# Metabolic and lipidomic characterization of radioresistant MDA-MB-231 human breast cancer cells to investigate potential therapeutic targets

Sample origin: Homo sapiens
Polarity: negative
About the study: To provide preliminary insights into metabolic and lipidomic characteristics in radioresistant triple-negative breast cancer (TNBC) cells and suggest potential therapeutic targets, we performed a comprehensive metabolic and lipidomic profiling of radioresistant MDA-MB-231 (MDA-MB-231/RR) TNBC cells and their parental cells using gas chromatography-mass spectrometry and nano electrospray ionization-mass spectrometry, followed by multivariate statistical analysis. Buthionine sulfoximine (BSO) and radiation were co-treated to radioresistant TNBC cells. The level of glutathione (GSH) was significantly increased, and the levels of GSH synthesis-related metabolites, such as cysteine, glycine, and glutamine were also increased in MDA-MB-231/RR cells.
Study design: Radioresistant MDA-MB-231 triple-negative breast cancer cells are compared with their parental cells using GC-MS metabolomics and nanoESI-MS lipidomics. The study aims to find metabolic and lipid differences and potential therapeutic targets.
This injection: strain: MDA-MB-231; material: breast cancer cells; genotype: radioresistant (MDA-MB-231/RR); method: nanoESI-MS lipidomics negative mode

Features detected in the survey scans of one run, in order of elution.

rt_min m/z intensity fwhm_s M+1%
1.92 1084.4 3.4e3 6 -
1.92 1042.6 3.4e3 4 84
1.92 1082.2 3.2e3 3 -
1.92 1113.6 3.2e3 3 -
1.92 654.4 3.1e3 3 -
1.92 635.6 2.9e3 4 -
1.92 1057.5 2.9e3 8 103
1.92 759.5 7.0e3 4 -
1.92 535.9 6.2e3 4 -
1.92 622.2 4.5e3 6 -
1.92 614.9 4.4e3 4 -
1.92 593.6 4.3e3 1 -
1.92 836.4 4.1e3 8 61
1.92 783.1 4.0e3 3 -
1.92 618.0 3.6e3 5 -
1.92 887.9 3.6e3 2 -
1.92 598.6 3.0e3 3 -
1.92 1095.7 3.0e3 7 -
1.92 1014.9 3.0e3 2 -
1.92 782.3 2.8e3 6 -
1.92 783.4 4.3e3 4 -
1.92 1110.8 4.1e3 5 60
1.92 781.8 3.4e3 5 -
1.92 628.0 3.3e3 3 -
1.92 1092.4 3.1e3 1 82
1.92 1067.4 5.7e3 7 -
1.92 591.2 4.5e3 3 -
1.92 640.3 4.5e3 2 -
1.92 634.2 4.2e3 9 -
1.92 656.2 4.0e3 7 63
1.92 791.5 3.6e3 6 -
1.92 1059.5 3.2e3 9 -
1.92 1080.7 2.9e3 3 97
1.93 1064.5 5.2e3 3 -
1.93 1038.0 3.5e3 3 -
1.93 1042.2 3.3e3 1 -
1.93 625.2 2.8e3 8 -
1.93 630.9 5.7e3 10 -
1.93 639.9 5.1e3 7 -
1.93 747.8 4.7e3 1 -
1.93 1040.3 4.4e3 14 -
1.93 1062.2 3.8e3 5 -
1.93 1089.2 3.7e3 2 -
1.93 863.7 3.6e3 2 -
1.93 1088.2 3.4e3 5 -
1.93 1054.4 3.3e3 1 -
1.93 1082.6 3.3e3 1 -
1.93 1043.6 3.2e3 4 -
1.93 1032.7 3.0e3 1 -
1.93 820.5 2.8e3 1 -
1.93 596.5 6.9e3 1 -
1.93 784.3 6.6e3 16 -
1.93 1063.8 5.0e3 3 -
1.93 1060.8 4.5e3 4 90
1.93 1040.6 4.2e3 7 -
1.93 626.5 3.6e3 4 -
1.93 1096.3 3.3e3 2 -
1.93 759.2 7.1e3 6 -
1.93 633.0 5.3e3 4 -
1.93 539.3 5.0e3 2 -
1.93 605.9 3.9e3 3 -
1.93 1089.4 3.7e3 8 -
1.93 811.3 3.5e3 3 -
1.93 1094.1 3.3e3 5 -
1.93 1109.6 3.2e3 2 78
1.93 551.8 3.2e3 1 -
1.93 553.1 3.0e3 3 -
1.93 1044.3 2.8e3 3 -
1.93 1013.6 2.8e3 2 -
1.93 832.4 5.7e3 9 -
1.93 637.1 3.3e3 7 -
1.93 862.5 3.2e3 1 -
1.93 1060.1 3.2e3 7 -
1.93 845.5 2.9e3 3 -
1.94 1069.2 4.6e3 3 -
1.94 831.0 4.5e3 4 -
1.94 1087.6 4.2e3 4 -
1.94 636.1 4.2e3 5 -
1.94 1079.5 3.8e3 2 -
1.94 641.9 3.6e3 1 -
1.94 641.5 3.4e3 8 -
1.94 1113.4 3.0e3 1 -
1.94 757.1 2.9e3 5 -
1.94 629.2 2.8e3 3 -
1.94 568.2 6.4e3 5 -
1.94 834.3 5.8e3 4 -
1.94 588.4 4.6e3 3 -
1.94 1039.6 4.2e3 9 -
1.94 635.1 4.1e3 5 -
1.94 605.1 4.0e3 3 -
1.94 657.2 3.1e3 2 -
1.94 638.1 3.1e3 3 -
1.94 549.4 2.9e3 1 -
1.94 774.2 2.9e3 5 -
1.94 864.6 2.8e3 6 -
1.94 833.6 6.0e3 4 -
1.94 759.5 6.0e3 1 -
1.94 634.8 4.1e3 1 -
1.94 1058.6 3.1e3 2 -
1.94 598.3 4.2e3 4 -
